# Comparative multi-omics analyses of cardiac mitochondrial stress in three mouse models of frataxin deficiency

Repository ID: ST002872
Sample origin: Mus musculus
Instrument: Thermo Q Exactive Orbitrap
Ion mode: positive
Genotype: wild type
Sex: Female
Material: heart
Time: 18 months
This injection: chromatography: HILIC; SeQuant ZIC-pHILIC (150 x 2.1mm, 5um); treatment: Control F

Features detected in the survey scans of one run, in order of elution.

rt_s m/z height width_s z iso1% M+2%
756 188.092 4.0e4 326 - - -
756 123.051 3.2e4 322 - - -
758 140.011 3.4e5 19 - - -
758 98.984 1.9e5 20 - - -
758 146.980 1.7e5 45 - - -
758 294.938 4.7e4 11 - - -
758 235.129 3.8e4 12 - - -
758 613.159 3.6e4 12 - - -
758 212.032 3.2e4 7 - - -
759 192.033 3.4e5 12 - - -
759 116.011 1.7e5 16 - - -
759 196.961 1.4e5 11 - - -
759 392.915 6.2e4 11 - - -
759 146.027 6.1e4 11 - - -
759 507.919 4.9e4 11 - - -
759 409.942 4.8e4 10 - - -
759 142.050 4.7e4 323 - - -
759 259.093 4.1e4 12 - - -
760 276.108 2.6e5 19 1 11 -
760 336.894 1.9e5 14 - - -
760 433.887 1.8e5 15 - - -
760 180.087 7.1e4 26 - - -
760 400.901 6.4e4 14 - - -
760 323.078 3.5e4 7 - - -
761 416.860 4.4e5 14 - - -
761 438.843 2.8e5 14 - - -
761 373.912 1.6e5 43 - - -
761 414.884 1.5e5 34 - - -
761 242.042 1.0e5 12 - - -
761 346.041 9.8e4 17 - - -
761 357.934 8.5e4 40 - - -
761 195.003 7.3e4 34 - - -
761 528.839 6.6e4 20 - - -
761 218.943 5.4e4 16 - - -
761 358.876 5.2e4 37 - - -
761 136.067 3.6e4 21 - - -
761 123.060 3.6e4 49 - - -
761 114.070 3.6e4 21 - - -
762 207.006 2.4e5 14 - - -
762 260.053 2.4e5 18 - - -
762 416.873 2.4e5 33 - - -
762 430.862 1.9e5 22 - - -
762 460.824 8.0e4 15 - - -
762 224.032 6.9e4 13 - - -
762 206.066 6.1e4 16 - - -
762 265.009 4.2e4 6 - - -
762 340.081 4.2e4 23 - - -
762 145.050 4.2e4 20 - - -
762 414.897 3.9e4 16 - - -
764 263.053 1.9e5 13 - - -
764 382.960 4.3e4 10 - - -
764 155.045 3.5e4 298 - - -
764 120.966 3.5e4 18 - - -
765 148.080 7.0e4 18 - - -
766 114.070 3.6e4 26 - - -
766 285.035 3.5e4 11 - - -
766 196.097 3.2e4 16 - - -
768 291.130 4.4e5 13 1 9 -
768 225.016 1.7e5 20 - - -
768 402.056 5.6e4 16 - - -
768 688.067 5.3e4 23 - - -
769 306.095 9.9e4 19 - - -
769 305.001 9.8e4 22 - - -
769 710.049 4.4e4 14 - - -
769 366.081 4.1e4 10 - - -
769 503.057 4.0e4 9 - - -
769 478.961 3.2e4 11 - - -
770 262.140 2.3e5 15 1 12 -
770 521.067 1.6e5 11 - - -
770 290.146 7.7e4 14 - - -
770 298.993 6.2e4 19 - - -
770 127.039 5.5e4 25 - - -
770 221.139 3.2e4 292 - - -
771 543.049 1.2e5 13 - - -
771 322.090 6.4e4 13 - - -
771 266.160 4.4e4 24 - - -
773 266.043 5.7e4 14 - - -
773 565.031 3.7e4 11 - - -
774 631.150 1.2e5 14 1 25 -
775 402.978 1.3e5 17 - - -
775 494.938 5.9e4 19 - - -
775 269.117 5.1e4 12 - - -
775 578.927 3.9e4 15 - - -
776 273.037 9.3e4 14 - - -
776 219.005 7.5e4 14 - - -
776 221.150 6.9e4 19 - - -
776 313.030 6.6e4 15 - - -
776 277.201 5.4e4 364 - - -
776 237.016 4.3e4 13 - - -
776 308.280 3.6e4 76 - - -
776 123.060 3.1e4 28 - - -
776 207.124 3.1e4 175 - - -
778 130.123 4.6e4 325 - - -
778 183.113 3.3e4 124 - - -
779 166.050 1.1e5 76 - - -
779 305.080 4.3e4 14 - - -
780 338.902 3.7e4 31 - - -
783 427.096 9.2e4 13 - - -
783 151.626 7.2e4 25 - - -
783 438.855 6.8e4 26 - - -
783 452.844 6.4e4 24 - - -
783 436.866 4.2e4 29 - - -
783 297.917 3.8e4 17 - - -
784 316.961 1.0e5 49 - - -
784 460.837 7.0e4 14 - - -
784 360.140 4.7e4 18 - - -
784 122.078 4.7e4 17 - - -
784 275.935 4.3e4 44 - - -
784 380.858 3.3e4 15 - - -
785 142.948 3.2e5 36 - - -
785 262.907 1.4e5 19 - - -
785 240.925 1.2e5 36 - - -
785 183.975 1.1e5 29 - - -
785 243.074 9.8e4 31 - - -
785 330.073 7.9e4 31 - - -
785 370.053 6.6e4 38 - - -
785 395.894 4.9e4 20 - - -
785 360.884 4.7e4 20 - - -
785 164.930 4.6e4 20 - - -
785 148.004 3.2e4 14 - - -
785 193.002 3.1e4 65 - - -
787 177.102 1.3e5 104 - - -
787 379.916 3.2e4 19 - - -
788 688.138 1.3e5 14 1 21 -
788 284.197 3.8e4 54 - - -
788 158.922 3.3e4 10 - - -
789 229.046 3.9e4 10 - - -
791 103.087 1.4e5 380 - - -
791 416.374 6.3e4 181 - - -
791 178.993 5.8e4 14 - - -
791 142.159 3.1e4 286 - - -
792 311.979 4.3e4 10 - - -
794 506.007 6.3e4 11 - - -
794 214.029 4.3e4 11 - - -
794 255.029 3.8e4 11 - - -
794 204.148 3.6e4 16 - - -
796 160.076 2.4e5 105 1 12 -
796 617.101 1.6e5 22 1 23 -
796 749.106 4.5e4 6 - - -
797 194.103 7.8e4 67 - - -
797 366.096 6.6e4 10 - - -
797 122.076 5.6e4 9 - - -
797 192.113 3.2e4 59 - - -
798 147.113 2.9e5 19 - - -
798 727.124 1.2e5 11 1 32 -
798 375.224 4.3e4 14 - - -
799 422.036 3.5e5 25 1 12 -
799 624.096 3.3e5 13 1 20 -
799 646.078 1.4e5 14 1 24 -
799 589.045 1.3e5 16 - - -
799 930.122 4.7e4 10 - - -
799 494.938 3.8e4 18 - - -
801 192.134 7.7e4 75 - - -
801 109.029 4.5e4 15 - - -
801 849.075 4.2e4 13 - - -
801 322.090 3.8e4 8 - - -
801 567.063 3.4e4 9 - - -
802 98.984 1.5e5 18 - - -
802 260.053 1.1e5 17 - - -
802 173.071 8.8e4 84 - - -
802 306.095 5.6e4 13 - - -
802 781.097 4.1e4 8 - - -
802 123.060 3.1e4 9 - - -
803 207.006 3.1e5 15 - - -
803 140.011 2.5e5 17 - - -
803 284.053 1.6e5 14 - - -
803 359.085 1.1e5 17 - - -
803 538.083 8.6e4 15 - - -
803 242.043 4.6e4 14 - - -
803 827.093 4.5e4 11 - - -
803 292.204 4.2e4 26 - - -
803 148.080 3.9e4 27 - - -
803 503.056 3.2e4 6 - - -
804 543.049 2.6e5 13 1 15 -
804 389.096 1.3e5 15 - - -
804 266.042 1.0e5 15 - - -
804 665.040 7.1e4 18 - - -
804 565.032 6.9e4 15 - - -
804 298.993 4.4e4 15 - - -
806 345.017 3.6e4 10 - - -
806 209.092 3.3e4 294 - - -
806 183.077 3.2e4 52 - - -
807 255.098 2.4e5 47 - - -
807 190.098 1.8e5 77 - - -
807 284.022 7.9e4 19 - - -
808 369.250 3.9e5 26 1 21 -
808 305.001 1.2e5 22 - - -
808 333.058 5.0e4 14 - - -
808 340.011 5.0e4 15 - - -
808 351.069 4.2e4 12 - - -
808 302.064 3.9e4 13 - - -
810 402.978 1.0e5 23 - - -
810 768.034 6.2e4 13 - - -
810 790.015 3.3e4 6 - - -
812 277.103 6.1e4 26 - - -
813 744.083 3.3e5 14 1 24 -
813 554.123 1.5e5 14 1 20 -
813 566.079 5.0e4 12 - - -
813 572.001 3.9e4 26 - - -
813 159.100 3.4e4 243 - - -
